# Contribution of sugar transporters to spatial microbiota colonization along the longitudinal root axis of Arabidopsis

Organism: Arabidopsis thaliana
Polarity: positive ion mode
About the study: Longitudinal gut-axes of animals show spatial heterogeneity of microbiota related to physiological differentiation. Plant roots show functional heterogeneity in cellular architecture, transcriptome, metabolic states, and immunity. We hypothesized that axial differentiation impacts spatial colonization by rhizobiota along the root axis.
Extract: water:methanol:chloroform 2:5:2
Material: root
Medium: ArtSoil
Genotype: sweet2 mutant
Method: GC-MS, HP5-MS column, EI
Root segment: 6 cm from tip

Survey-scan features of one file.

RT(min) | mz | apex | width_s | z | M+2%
9.99 | 203.0 | 1.3e3 | 2 | - | -
10.00 | 445.1 | 1.5e3 | 2 | 1 | -
10.00 | 186.0 | 1.4e3 | 2 | - | -
10.00 | 97.0 | 3.3e3 | 4 | - | -
10.00 | 207.0 | 3.2e3 | 3 | - | -
10.00 | 254.1 | 2.7e3 | 2 | - | -
10.00 | 239.0 | 3.8e3 | 2 | 1 | 14
10.01 | 146.0 | 3.6e3 | 1 | - | -
10.01 | 83.0 | 2.0e3 | 3 | - | -
10.03 | 72.1 | 9.1e3 | 2 | - | -
10.03 | 114.1 | 7.3e3 | 2 | - | -
10.03 | 143.0 | 5.3e3 | 2 | - | -
10.03 | 128.1 | 5.1e3 | 2 | - | -
10.03 | 95.0 | 2.2e3 | 2 | - | -
10.03 | 219.0 | 2.1e3 | 2 | - | -
10.04 | 111.1 | 5.8e3 | 2 | - | -
10.04 | 98.0 | 2.2e3 | 4 | - | -
10.04 | 303.2 | 2.1e3 | 2 | 1 | -
10.04 | 112.1 | 1.6e3 | 4 | - | -
10.04 | 185.1 | 1.5e3 | 2 | - | -
10.04 | 169.0 | 1.4e3 | 4 | - | -
10.04 | 189.0 | 1.8e3 | 2 | - | -
10.04 | 204.0 | 1.6e3 | 4 | - | -
10.04 | 213.0 | 1.4e3 | 2 | - | -
10.05 | 100.0 | 1.6e3 | 2 | - | -
10.05 | 243.0 | 1.5e3 | 2 | - | -
10.06 | 181.0 | 2.4e3 | 2 | - | -
10.06 | 224.0 | 1.6e3 | 2 | - | -
10.06 | 139.0 | 3.3e3 | 1 | - | -
10.06 | 155.0 | 1.4e3 | 2 | - | -
10.06 | 102.0 | 2.6e3 | 2 | - | -
10.06 | 337.1 | 2.0e3 | 2 | 1 | -
10.06 | 156.0 | 1.7e3 | 2 | - | -
10.07 | 220.1 | 1.1e4 | 1 | 1 | 12
10.07 | 154.1 | 2.6e3 | 2 | - | -
10.07 | 275.1 | 1.6e3 | 2 | - | -
10.07 | 130.0 | 7.0e3 | 3 | - | -
10.08 | 125.0 | 1.6e3 | 2 | - | -
10.08 | 129.1 | 6.5e3 | 2 | - | -
10.08 | 141.1 | 4.2e3 | 2 | - | -
10.08 | 159.1 | 3.8e3 | 2 | - | -
10.08 | 103.9 | 1.7e3 | 2 | - | -
10.09 | 217.1 | 1.8e3 | 2 | - | -
10.10 | 140.0 | 1.4e3 | 2 | - | -
10.13 | 169.1 | 2.0e3 | 2 | - | -
10.14 | 141.1 | 2.3e3 | 3 | - | -
10.14 | 88.0 | 1.5e3 | 2 | - | -
10.14 | 143.0 | 2.5e3 | 2 | - | -
10.15 | 229.0 | 1.6e3 | 2 | 1 | -
10.15 | 219.0 | 1.5e3 | 2 | - | -
10.15 | 85.1 | 6.3e3 | 4 | - | -
10.15 | 99.1 | 2.6e3 | 4 | - | -
10.17 | 114.1 | 4.7e3 | 2 | - | -
10.20 | 373.1 | 5.9e3 | 2 | 1 | 20
10.20 | 140.0 | 1.6e3 | 2 | - | -
10.21 | 129.0 | 2.7e3 | 2 | - | -
10.21 | 100.0 | 1.5e3 | 4 | - | -
10.22 | 117.0 | 8.2e3 | 2 | - | -
10.22 | 130.0 | 1.2e4 | 2 | - | -
10.22 | 116.1 | 8.0e3 | 2 | - | -
10.22 | 245.1 | 3.9e3 | 1 | 1 | 16
10.22 | 144.0 | 1.9e3 | 2 | - | -
10.22 | 202.0 | 1.6e3 | 2 | - | -
10.22 | 118.0 | 1.6e3 | 2 | - | -
10.22 | 220.0 | 1.3e3 | 2 | - | -
10.22 | 159.0 | 1.3e3 | 2 | - | -
10.22 | 234.0 | 2.2e3 | 1 | 1 | -
10.23 | 227.0 | 1.6e3 | 2 | - | -
10.24 | 125.0 | 2.4e3 | 1 | - | -
10.24 | 214.0 | 1.3e3 | 1 | - | -
10.24 | 102.0 | 4.3e3 | 2 | - | -
10.25 | 218.0 | 2.0e3 | 2 | 1 | -
10.25 | 243.0 | 1.3e3 | 1 | - | -
10.26 | 258.0 | 1.6e3 | 2 | - | -
10.26 | 143.0 | 1.5e3 | 4 | - | -
10.27 | 228.0 | 3.4e3 | 2 | 1 | -
10.27 | 217.0 | 1.8e3 | 1 | - | -
10.28 | 189.1 | 3.4e3 | 2 | 1 | -
10.29 | 86.0 | 1.6e3 | 2 | - | -
10.29 | 290.1 | 1.3e3 | 2 | - | -
10.29 | 248.1 | 5.3e3 | 1 | 1 | 13
10.29 | 174.1 | 4.8e3 | 2 | - | -
10.29 | 175.0 | 1.8e3 | 3 | - | -
10.32 | 185.0 | 1.8e3 | 2 | - | -
10.32 | 257.0 | 1.6e3 | 2 | 1 | 17
10.33 | 129.0 | 2.2e3 | 2 | - | -
10.34 | 172.0 | 1.4e3 | 2 | - | -
10.36 | 350.1 | 1.4e3 | 2 | - | -
10.38 | 142.0 | 1.4e3 | 2 | - | -
10.38 | 185.0 | 1.3e3 | 2 | - | -
10.39 | 129.0 | 2.6e3 | 2 | - | -
10.39 | 205.0 | 1.4e3 | 3 | 1 | -
10.40 | 227.0 | 1.6e3 | 2 | - | -
10.44 | 257.1 | 6.3e3 | 2 | - | -
10.44 | 142.0 | 3.3e3 | 2 | - | -
10.46 | 258.1 | 2.0e3 | 2 | - | -
10.48 | 191.0 | 1.6e3 | 2 | - | -
10.50 | 156.0 | 2.0e3 | 2 | - | -
10.50 | 155.1 | 1.5e3 | 5 | - | -
10.51 | 235.0 | 1.3e3 | 2 | - | -
10.51 | 229.1 | 6.9e3 | 1 | 1 | 11
10.51 | 117.0 | 5.6e3 | 2 | - | -
10.51 | 129.0 | 2.6e3 | 2 | - | -
10.51 | 132.0 | 2.6e3 | 2 | - | -
10.51 | 83.0 | 1.8e3 | 2 | - | -
10.52 | 185.0 | 1.4e3 | 2 | - | -
10.54 | 142.0 | 3.4e3 | 1 | - | -
10.55 | 141.1 | 1.9e3 | 4 | - | -
10.55 | 183.1 | 1.7e3 | 3 | - | -
10.55 | 71.1 | 1.1e4 | 3 | - | -
10.55 | 99.1 | 3.7e3 | 3 | - | -
10.55 | 97.0 | 2.3e3 | 3 | - | -
10.55 | 112.0 | 1.3e3 | 2 | - | -
10.56 | 85.1 | 9.1e3 | 3 | - | -
10.56 | 113.1 | 3.4e3 | 3 | - | -
10.56 | 169.1 | 1.8e3 | 2 | - | -
10.56 | 116.0 | 1.4e3 | 4 | - | -
10.56 | 102.0 | 1.4e3 | 2 | - | -
10.56 | 163.0 | 1.4e3 | 2 | - | -
10.57 | 70.1 | 3.1e3 | 4 | - | -
10.57 | 115.0 | 2.0e3 | 4 | - | -
10.57 | 224.0 | 9.3e3 | 1 | 1 | 8
10.57 | 184.0 | 3.4e3 | 2 | - | -
10.57 | 171.0 | 1.4e3 | 2 | - | -
10.57 | 283.1 | 5.9e3 | 2 | - | -
10.57 | 337.1 | 3.3e3 | 1 | 1 | 13
10.57 | 352.1 | 2.3e3 | 2 | 1 | 20
10.57 | 84.0 | 2.2e3 | 4 | - | -
10.57 | 83.1 | 2.2e3 | 3 | - | -
10.57 | 111.1 | 2.2e3 | 2 | - | -
10.57 | 82.0 | 2.1e3 | 2 | - | -
10.57 | 284.1 | 2.0e3 | 2 | 1 | -
10.57 | 195.0 | 1.7e3 | 1 | - | -
10.58 | 157.0 | 5.0e3 | 2 | - | -
10.58 | 129.0 | 6.8e3 | 2 | - | -
10.60 | 209.0 | 2.4e3 | 2 | - | -
10.60 | 252.0 | 2.3e3 | 2 | - | -
10.61 | 128.0 | 1.7e3 | 4 | - | -
10.61 | 207.0 | 4.9e3 | 3 | - | -
10.61 | 275.9 | 1.4e3 | 1 | - | -
10.62 | 142.0 | 1.5e3 | 2 | - | -
10.63 | 160.0 | 1.3e3 | 2 | - | -
10.64 | 350.1 | 6.6e3 | 1 | 1 | 21
10.66 | 144.0 | 1.4e3 | 2 | - | -
10.67 | 280.9 | 1.3e3 | 3 | - | -
10.70 | 141.0 | 1.7e3 | 2 | - | -
10.72 | 255.1 | 8.6e3 | 2 | 1 | 18
10.72 | 270.0 | 1.3e3 | 1 | 1 | -
10.78 | 155.1 | 8.0e3 | 2 | 1 | 8
10.79 | 211.0 | 8.2e3 | 2 | 1 | 12
10.79 | 179.0 | 5.7e3 | 2 | 1 | 19
10.79 | 253.0 | 4.0e3 | 2 | 1 | -
10.79 | 135.9 | 1.6e3 | 1 | - | -
10.79 | 268.9 | 1.5e3 | 1 | - | -
10.79 | 243.0 | 1.5e3 | 2 | 1 | -
10.79 | 227.0 | 1.4e3 | 2 | - | -
10.80 | 247.1 | 1.8e3 | 1 | - | -
10.82 | 283.1 | 2.5e3 | 2 | - | -
10.82 | 142.0 | 5.2e3 | 2 | - | -
10.82 | 206.0 | 3.9e3 | 2 | - | -
10.82 | 352.1 | 1.8e3 | 1 | 1 | -
10.83 | 337.1 | 1.9e3 | 2 | 1 | 17
10.83 | 100.0 | 1.5e3 | 1 | - | -
10.86 | 188.1 | 2.1e3 | 2 | - | -
10.87 | 97.0 | 2.1e3 | 3 | - | -
10.89 | 503.2 | 1.2e4 | 2 | 1 | -
10.89 | 399.0 | 6.9e3 | 2 | 1 | 30
10.89 | 221.1 | 6.0e3 | 2 | - | -
10.89 | 342.0 | 4.8e3 | 2 | - | -
10.89 | 343.0 | 2.9e3 | 2 | 1 | 10
10.89 | 325.0 | 2.9e3 | 2 | 1 | -
10.89 | 385.0 | 2.0e3 | 2 | 1 | 23
10.89 | 417.0 | 4.8e3 | 2 | 1 | 14
10.89 | 505.1 | 3.8e3 | 2 | 1 | 16
10.89 | 248.9 | 1.5e3 | 2 | - | -
10.89 | 223.0 | 1.5e3 | 2 | - | -
10.90 | 382.9 | 2.6e3 | 2 | 1 | -
10.90 | 271.0 | 8.1e3 | 2 | 1 | 15
10.90 | 98.0 | 2.6e3 | 2 | - | -
10.90 | 128.0 | 1.4e3 | 4 | - | -
10.91 | 155.1 | 2.9e3 | 3 | - | -
10.91 | 83.0 | 2.5e3 | 3 | - | -
10.91 | 200.0 | 1.3e3 | 2 | - | -
10.91 | 99.1 | 6.4e3 | 3 | - | -
10.91 | 113.1 | 4.6e3 | 3 | 1 | -
10.91 | 169.1 | 2.1e3 | 2 | - | -
10.91 | 112.1 | 1.6e3 | 3 | - | -
10.91 | 111.0 | 1.5e3 | 4 | - | -
10.92 | 70.1 | 3.9e3 | 3 | - | -
10.92 | 129.0 | 2.5e3 | 4 | - | -
10.92 | 264.1 | 2.1e3 | 2 | - | -
10.92 | 141.1 | 2.0e3 | 4 | - | -
10.92 | 307.1 | 9.7e3 | 2 | 1 | 14
10.92 | 265.1 | 9.5e3 | 2 | 1 | 13
10.92 | 101.0 | 8.7e3 | 2 | 1 | -
10.92 | 217.1 | 8.4e3 | 2 | 1 | 18
10.92 | 171.0 | 6.0e3 | 2 | 1 | 23
10.92 | 192.0 | 4.2e3 | 2 | - | -
10.92 | 116.0 | 2.5e3 | 2 | - | -
10.92 | 135.0 | 2.3e3 | 2 | - | -
10.92 | 193.0 | 1.7e3 | 2 | - | -
10.92 | 61.0 | 1.5e3 | 2 | - | -
10.92 | 204.0 | 1.4e3 | 2 | - | -
10.93 | 117.0 | 8.4e3 | 2 | 1 | 20
10.93 | 263.1 | 6.5e3 | 2 | - | -
10.93 | 207.0 | 5.2e3 | 4 | 1 | -
10.93 | 306.1 | 5.1e3 | 2 | - | -
10.93 | 72.1 | 4.6e3 | 3 | - | -
10.93 | 319.0 | 4.2e3 | 2 | 1 | 12
10.93 | 143.0 | 3.9e3 | 2 | 1 | -
10.93 | 305.1 | 2.9e3 | 2 | - | -
10.93 | 163.0 | 2.8e3 | 2 | 1 | -
10.93 | 203.0 | 2.1e3 | 2 | - | -
10.93 | 222.0 | 1.9e3 | 4 | - | -
10.93 | 260.0 | 1.4e3 | 1 | - | -
10.94 | 157.0 | 1.4e3 | 2 | - | -
10.95 | 84.1 | 6.7e3 | 2 | - | -
10.96 | 243.0 | 1.7e3 | 2 | - | -
10.99 | 81.0 | 2.0e3 | 2 | - | -
10.99 | 99.1 | 5.5e3 | 3 | - | -
10.99 | 123.1 | 3.2e3 | 2 | - | -
10.99 | 67.0 | 3.0e3 | 4 | - | -
10.99 | 95.0 | 1.7e3 | 3 | - | -
11.00 | 97.1 | 6.2e3 | 3 | - | -
11.00 | 85.0 | 4.2e3 | 3 | - | -
11.00 | 109.0 | 2.2e3 | 3 | - | -
11.00 | 179.1 | 1.9e3 | 2 | - | -
11.02 | 175.1 | 2.7e3 | 4 | - | -
11.02 | 176.0 | 1.3e3 | 2 | - | -
11.02 | 174.1 | 1.2e4 | 2 | - | -
11.02 | 86.0 | 2.3e3 | 2 | - | -
11.02 | 88.9 | 1.6e3 | 2 | - | -
11.02 | 162.0 | 1.4e3 | 2 | - | -
11.02 | 200.0 | 1.3e3 | 2 | - | -
11.03 | 103.0 | 7.6e3 | 2 | 1 | -
11.03 | 101.0 | 5.1e3 | 2 | - | -
11.03 | 83.0 | 2.1e3 | 4 | - | -
11.03 | 102.0 | 1.4e3 | 3 | - | -
11.03 | 115.1 | 6.5e3 | 2 | - | -
11.03 | 161.1 | 6.4e3 | 2 | - | -
11.03 | 243.1 | 6.3e3 | 2 | 1 | 15
11.03 | 100.0 | 5.3e3 | 2 | - | -
11.03 | 146.0 | 4.2e3 | 3 | - | -
11.03 | 128.0 | 3.4e3 | 2 | - | -
11.03 | 88.0 | 2.3e3 | 2 | - | -
11.03 | 129.0 | 2.2e3 | 3 | - | -
11.03 | 145.0 | 2.0e3 | 2 | - | -
11.03 | 111.0 | 3.8e3 | 2 | - | -
11.03 | 141.0 | 3.1e3 | 2 | - | -
11.03 | 159.0 | 1.6e3 | 2 | - | -
11.04 | 275.1 | 2.1e3 | 1 | 1 | -
11.04 | 172.0 | 2.0e3 | 2 | - | -
11.04 | 114.0 | 1.3e3 | 2 | - | -
11.06 | 221.0 | 2.8e3 | 2 | 1 | -
11.10 | 171.1 | 2.2e3 | 2 | - | -
11.11 | 228.1 | 1.9e3 | 2 | - | -
11.11 | 96.1 | 8.7e3 | 2 | - | -
11.11 | 113.0 | 7.0e3 | 2 | 1 | -
11.11 | 72.1 | 6.8e3 | 2 | - | -
11.11 | 132.0 | 6.4e3 | 2 | - | -
11.11 | 214.1 | 5.8e3 | 2 | - | -
11.11 | 71.0 | 5.0e3 | 2 | - | -
11.11 | 76.0 | 5.0e3 | 3 | - | -
11.11 | 95.1 | 4.7e3 | 2 | - | -
11.11 | 115.0 | 3.1e3 | 2 | - | -
11.11 | 61.0 | 3.0e3 | 2 | - | -
11.11 | 81.0 | 2.3e3 | 2 | - | -
11.11 | 89.0 | 1.9e3 | 2 | - | -
11.11 | 93.0 | 1.7e3 | 2 | - | -
11.11 | 187.0 | 1.4e3 | 2 | - | -
11.11 | 229.1 | 1.2e4 | 2 | 1 | -
11.11 | 109.1 | 1.0e4 | 2 | - | -
11.11 | 201.1 | 6.1e3 | 2 | 1 | 8
11.11 | 173.1 | 6.1e3 | 2 | - | -
11.11 | 121.1 | 5.5e3 | 2 | 1 | 23
11.11 | 70.0 | 5.2e3 | 2 | - | -
11.11 | 116.0 | 4.4e3 | 2 | - | -
11.11 | 87.0 | 4.2e3 | 2 | - | -
11.11 | 185.0 | 2.9e3 | 2 | - | -
11.11 | 82.1 | 2.8e3 | 2 | - | -
11.11 | 137.0 | 2.7e3 | 2 | - | -
11.11 | 172.0 | 2.5e3 | 2 | - | -
11.11 | 227.1 | 2.0e3 | 2 | - | -
11.11 | 110.0 | 2.0e3 | 2 | - | -
11.12 | 101.0 | 2.5e3 | 2 | - | -
11.12 | 208.0 | 3.6e3 | 2 | - | -
11.13 | 263.1 | 1.6e3 | 2 | - | -
11.13 | 191.1 | 5.9e3 | 4 | - | -
11.13 | 192.0 | 1.5e3 | 3 | - | -
11.15 | 174.1 | 6.2e3 | 2 | - | -
11.15 | 175.1 | 2.3e3 | 2 | - | -
11.15 | 142.0 | 2.6e3 | 2 | - | -
11.16 | 267.0 | 2.7e3 | 2 | - | -
11.16 | 349.1 | 2.8e3 | 2 | 1 | -
11.16 | 369.1 | 2.7e3 | 2 | 1 | 23
11.17 | 217.0 | 3.3e3 | 2 | - | -
11.17 | 205.0 | 2.2e3 | 2 | - | -
11.18 | 221.0 | 2.4e3 | 3 | - | -
11.19 | 114.0 | 1.8e3 | 2 | - | -
11.22 | 208.0 | 1.5e3 | 3 | - | -
11.23 | 176.1 | 1.2e4 | 2 | 1 | 13
11.23 | 293.1 | 1.8e3 | 2 | - | -
11.23 | 128.0 | 5.0e3 | 2 | - | -
11.23 | 348.1 | 3.0e3 | 2 | - | -
11.24 | 160.0 | 2.1e3 | 2 | - | -
11.24 | 116.0 | 1.7e3 | 3 | - | -
11.24 | 143.9 | 1.6e3 | 2 | - | -
11.24 | 132.0 | 3.3e3 | 3 | - | -
11.24 | 172.0 | 2.4e3 | 2 | - | -
11.24 | 143.0 | 1.9e3 | 3 | - | -
11.25 | 117.0 | 8.8e3 | 2 | 1 | 22
11.25 | 133.0 | 7.8e3 | 3 | - | -
11.25 | 216.0 | 5.7e3 | 2 | - | -
11.25 | 101.0 | 4.3e3 | 2 | - | -
11.25 | 70.0 | 4.1e3 | 3 | - | -
11.25 | 292.1 | 3.7e3 | 1 | - | -
11.25 | 115.0 | 3.4e3 | 3 | - | -
11.25 | 142.0 | 3.2e3 | 2 | - | -
11.25 | 163.0 | 3.2e3 | 2 | 1 | 22
11.25 | 102.0 | 2.4e3 | 2 | - | -
11.25 | 349.1 | 2.3e3 | 2 | - | -
11.25 | 245.0 | 2.2e3 | 2 | - | -
11.25 | 99.1 | 2.1e3 | 3 | - | -
11.25 | 244.0 | 2.1e3 | 2 | - | -
11.25 | 221.1 | 1.9e3 | 2 | - | -
11.25 | 205.0 | 1.6e3 | 2 | - | -
11.25 | 306.1 | 6.1e3 | 2 | 1 | 15
11.25 | 334.1 | 3.5e3 | 2 | 1 | 15
11.26 | 72.1 | 4.2e3 | 3 | - | -
11.26 | 228.0 | 1.8e3 | 2 | - | -
11.27 | 140.0 | 3.7e3 | 3 | - | -
11.27 | 214.0 | 2.5e3 | 2 | - | -
11.27 | 61.0 | 2.4e3 | 5 | - | -
11.27 | 112.0 | 2.2e3 | 3 | - | -
11.27 | 107.2 | 1.8e3 | 2 | - | -
11.27 | 121.5 | 4.8e3 | 2 | - | -
11.27 | 154.0 | 3.0e3 | 2 | - | -
11.27 | 273.1 | 1.3e3 | 2 | - | -
11.27 | 237.1 | 2.4e3 | 2 | - | -
11.27 | 129.0 | 2.3e3 | 6 | - | -
11.27 | 283.1 | 2.1e3 | 2 | 1 | -
11.27 | 222.0 | 1.3e3 | 2 | - | -
11.28 | 96.0 | 2.0e3 | 3 | - | -
11.28 | 254.0 | 1.7e3 | 2 | - | -
11.28 | 240.0 | 1.4e3 | 2 | - | -
11.28 | 170.0 | 1.3e3 | 3 | - | -
11.28 | 276.1 | 3.8e3 | 2 | 1 | 17
11.28 | 186.0 | 3.8e3 | 2 | 1 | -
11.28 | 201.0 | 1.3e3 | 2 | - | -
11.28 | 248.0 | 1.3e3 | 2 | - | -
11.29 | 297.1 | 2.0e3 | 2 | 1 | -
11.29 | 224.0 | 1.6e3 | 2 | - | -
11.29 | 198.0 | 1.4e3 | 2 | - | -
11.32 | 144.1 | 2.5e3 | 2 | - | -
11.32 | 114.0 | 1.8e3 | 3 | - | -
11.33 | 86.0 | 9.7e3 | 2 | - | -
11.33 | 100.0 | 6.8e3 | 2 | - | -
11.33 | 143.0 | 6.4e3 | 2 | - | -
11.33 | 130.0 | 5.2e3 | 3 | - | -
11.33 | 142.0 | 4.7e3 | 2 | - | -
11.33 | 232.1 | 4.6e3 | 2 | - | -
11.33 | 217.0 | 2.1e3 | 2 | - | -
11.33 | 247.1 | 2.0e3 | 2 | - | -
11.33 | 144.9 | 1.9e3 | 2 | - | -
11.33 | 221.0 | 1.7e3 | 2 | - | -
11.33 | 102.0 | 1.6e3 | 2 | - | -
11.33 | 68.0 | 1.4e3 | 2 | - | -
11.33 | 216.1 | 7.2e3 | 2 | - | -
11.33 | 246.1 | 6.7e3 | 2 | - | -
11.33 | 172.1 | 4.9e3 | 2 | - | -
11.33 | 214.0 | 2.0e3 | 2 | - | -
11.34 | 169.1 | 1.3e3 | 3 | - | -
11.34 | 71.1 | 6.9e3 | 3 | - | -
11.35 | 85.1 | 5.9e3 | 3 | - | -
11.38 | 110.0 | 1.8e3 | 3 | - | -
11.38 | 125.0 | 1.3e3 | 2 | - | -
11.38 | 96.1 | 3.5e3 | 2 | - | -
11.38 | 95.1 | 3.3e3 | 2 | - | -
11.38 | 201.1 | 3.1e3 | 2 | - | -
11.38 | 144.0 | 2.3e3 | 2 | - | -
11.38 | 185.0 | 1.7e3 | 2 | - | -
11.39 | 115.1 | 1.1e4 | 2 | - | -
11.39 | 139.1 | 9.8e3 | 2 | 1 | 24
11.39 | 143.0 | 9.7e3 | 2 | - | -
11.39 | 109.1 | 7.4e3 | 2 | - | -
11.39 | 113.0 | 3.6e3 | 2 | - | -
11.39 | 121.0 | 1.7e3 | 2 | - | -
11.39 | 145.0 | 1.5e3 | 2 | - | -
11.39 | 227.0 | 1.3e3 | 2 | - | -
11.39 | 111.1 | 1.1e4 | 2 | 1 | -
11.39 | 216.1 | 7.8e3 | 2 | - | -
11.39 | 132.0 | 6.7e3 | 2 | - | -
11.39 | 217.1 | 4.1e3 | 3 | - | -
11.39 | 116.0 | 2.8e3 | 2 | - | -
11.39 | 257.1 | 1.6e3 | 2 | - | -
11.39 | 228.1 | 1.9e3 | 2 | - | -
11.39 | 218.0 | 1.3e3 | 2 | - | -
11.40 | 171.0 | 3.0e3 | 2 | - | -
11.40 | 199.0 | 1.4e3 | 2 | - | -
11.40 | 314.1 | 9.2e3 | 2 | 1 | 18
